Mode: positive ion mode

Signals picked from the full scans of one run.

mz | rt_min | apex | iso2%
449.288 | 10.58 | 7.1e4 | 3
581.367 | 10.58 | 6.3e4 | -
413.266 | 10.58 | 5.7e4 | -
405.260 | 10.58 | 4.8e4 | -
625.391 | 10.58 | 3.9e4 | -
147.103 | 10.58 | 3.5e4 | -
118.122 | 10.58 | 2.3e4 | -
669.417 | 10.58 | 2.0e4 | -
106.059 | 10.58 | 1.9e4 | -
361.234 | 10.58 | 1.9e4 | -
124.088 | 10.59 | 3.1e5 | -
226.952 | 10.59 | 7.5e4 | -
165.113 | 10.59 | 2.6e4 | -
125.084 | 10.59 | 2.1e4 | -
850.552 | 10.59 | 3.6e5 | 6
876.568 | 10.59 | 2.3e5 | 10
247.167 | 10.59 | 1.7e5 | -
848.535 | 10.59 | 1.2e5 | -
824.550 | 10.59 | 1.1e5 | -
349.182 | 10.59 | 7.0e4 | -
230.141 | 10.59 | 6.9e4 | -
828.550 | 10.59 | 5.8e4 | -
261.130 | 10.59 | 4.5e4 | -
305.157 | 10.59 | 4.2e4 | -
874.553 | 10.59 | 3.6e4 | -
782.565 | 10.60 | 1.8e6 | 28
808.582 | 10.60 | 1.3e6 | -
780.551 | 10.60 | 7.4e5 | -
810.596 | 10.60 | 5.6e5 | 19
806.566 | 10.60 | 3.2e5 | -
798.541 | 10.60 | 1.3e5 | -
756.551 | 10.60 | 1.3e5 | -
768.581 | 10.60 | 1.0e5 | -
834.594 | 10.60 | 7.7e4 | -
782.851 | 10.60 | 7.1e4 | -
725.552 | 10.60 | 5.0e4 | -
804.551 | 10.60 | 4.6e4 | -
832.575 | 10.60 | 4.4e4 | -
836.611 | 10.60 | 4.0e4 | 29
766.574 | 10.60 | 3.8e4 | -
727.566 | 10.60 | 3.3e4 | -
723.495 | 10.60 | 2.4e4 | -
393.209 | 10.60 | 2.0e4 | -
758.567 | 10.60 | 1.1e6 | -
214.918 | 10.60 | 2.9e5 | -
760.863 | 10.60 | 1.1e5 | -
239.966 | 10.60 | 5.6e4 | -
744.577 | 10.60 | 5.4e4 | -
814.635 | 10.60 | 5.2e4 | -
794.599 | 10.60 | 4.8e4 | -
344.874 | 10.60 | 4.6e4 | -
786.881 | 10.60 | 4.5e4 | -
754.538 | 10.60 | 4.3e4 | -
779.553 | 10.60 | 3.1e4 | -
198.939 | 10.60 | 3.0e4 | -
273.914 | 10.60 | 2.9e4 | -
474.831 | 10.60 | 2.7e4 | -
830.561 | 10.60 | 2.5e4 | -
778.552 | 10.60 | 2.4e4 | -
870.549 | 10.60 | 2.2e4 | -
494.809 | 10.60 | 2.2e4 | -
793.066 | 10.60 | 2.2e4 | -
750.534 | 10.60 | 2.1e4 | -
724.519 | 10.60 | 2.0e4 | -
742.563 | 10.60 | 1.9e4 | -
385.900 | 10.60 | 1.8e4 | -
760.586 | 10.61 | 3.1e6 | 8
786.600 | 10.61 | 1.8e6 | -
788.614 | 10.61 | 6.5e5 | 5
399.768 | 10.61 | 2.4e5 | -
734.568 | 10.61 | 1.9e5 | 5
746.600 | 10.61 | 1.6e5 | 13
478.330 | 10.61 | 1.5e5 | 5
412.777 | 10.61 | 1.4e5 | -
813.681 | 10.61 | 1.2e5 | -
703.573 | 10.61 | 1.1e5 | -
398.762 | 10.61 | 9.6e4 | -
504.344 | 10.61 | 7.0e4 | -
705.587 | 10.61 | 6.2e4 | 7
413.786 | 10.61 | 6.1e4 | -
506.357 | 10.61 | 5.7e4 | -
772.615 | 10.61 | 4.7e4 | 107
732.553 | 10.61 | 4.4e4 | -
232.927 | 10.61 | 3.6e4 | -
411.769 | 10.61 | 3.5e4 | -
464.747 | 10.61 | 3.2e4 | -
391.776 | 10.61 | 3.0e4 | -
371.263 | 10.61 | 2.9e4 | -
426.318 | 10.61 | 2.9e4 | -
319.194 | 10.61 | 2.8e4 | -
392.777 | 10.61 | 2.6e4 | -
184.072 | 10.61 | 2.5e4 | -
752.555 | 10.61 | 2.4e4 | -
745.589 | 10.61 | 2.1e4 | -
700.525 | 10.61 | 2.1e4 | -
702.540 | 10.61 | 2.1e4 | -
321.210 | 10.61 | 2.0e4 | -
720.591 | 10.61 | 2.0e4 | -
386.761 | 10.61 | 1.8e4 | -
502.323 | 10.61 | 1.8e4 | -
362.237 | 10.61 | 1.7e4 | -
139.987 | 10.61 | 2.9e5 | 38
271.916 | 10.61 | 8.7e4 | -
230.889 | 10.61 | 7.9e4 | -
98.960 | 10.61 | 4.8e4 | -
603.534 | 10.61 | 2.5e4 | -
100.956 | 10.61 | 1.9e4 | -
407.754 | 10.61 | 1.9e4 | -
577.519 | 10.61 | 1.8e4 | -
627.531 | 10.61 | 1.7e4 | -
165.986 | 10.62 | 3.1e4 | -
287.888 | 10.62 | 2.9e4 | -
247.891 | 10.62 | 2.6e4 | -
137.987 | 10.62 | 1.0e5 | -
96.961 | 10.62 | 5.4e4 | -
163.990 | 10.62 | 3.0e4 | -
247.894 | 10.62 | 2.6e4 | -
90.506 | 10.63 | 2.2e4 | -
241.884 | 10.63 | 2.7e4 | -
174.954 | 10.63 | 2.2e4 | -
172.957 | 10.64 | 5.6e4 | -
131.928 | 10.64 | 3.0e4 | -
113.964 | 10.64 | 3.3e5 | 3
128.951 | 10.64 | 2.1e5 | -
89.507 | 10.64 | 5.6e4 | -
142.976 | 10.64 | 2.9e4 | -
81.521 | 10.64 | 2.4e4 | -
111.983 | 10.64 | 1.8e4 | -
169.977 | 10.65 | 3.9e4 | -
258.887 | 10.65 | 1.7e4 | -
158.960 | 10.67 | 6.1e4 | -
219.899 | 10.69 | 2.8e4 | -
125.987 | 10.70 | 2.1e5 | -
130.967 | 10.70 | 1.9e5 | -
260.925 | 10.70 | 2.4e4 | -
97.992 | 10.71 | 6.1e4 | -
208.942 | 10.71 | 1.8e4 | -
167.012 | 10.71 | 2.1e4 | -
171.992 | 10.73 | 2.2e4 | -
154.991 | 10.89 | 8.8e4 | -
84.961 | 11.00 | 7.3e5 | -
215.923 | 11.00 | 3.4e4 | -
88.954 | 11.00 | 2.1e4 | -
141.960 | 11.01 | 1.9e5 | -
182.985 | 11.01 | 3.6e4 | -
200.995 | 11.01 | 2.3e4 | -
273.951 | 11.23 | 2.0e4 | -
273.951 | 11.43 | 2.4e4 | -
84.961 | 11.50 | 7.8e5 | -
215.923 | 11.50 | 3.4e4 | -
88.954 | 11.50 | 2.2e4 | -
141.000 | 11.50 | 1.7e4 | -
236.073 | 11.57 | 2.7e4 | -
110.008 | 11.98 | 1.7e4 | -
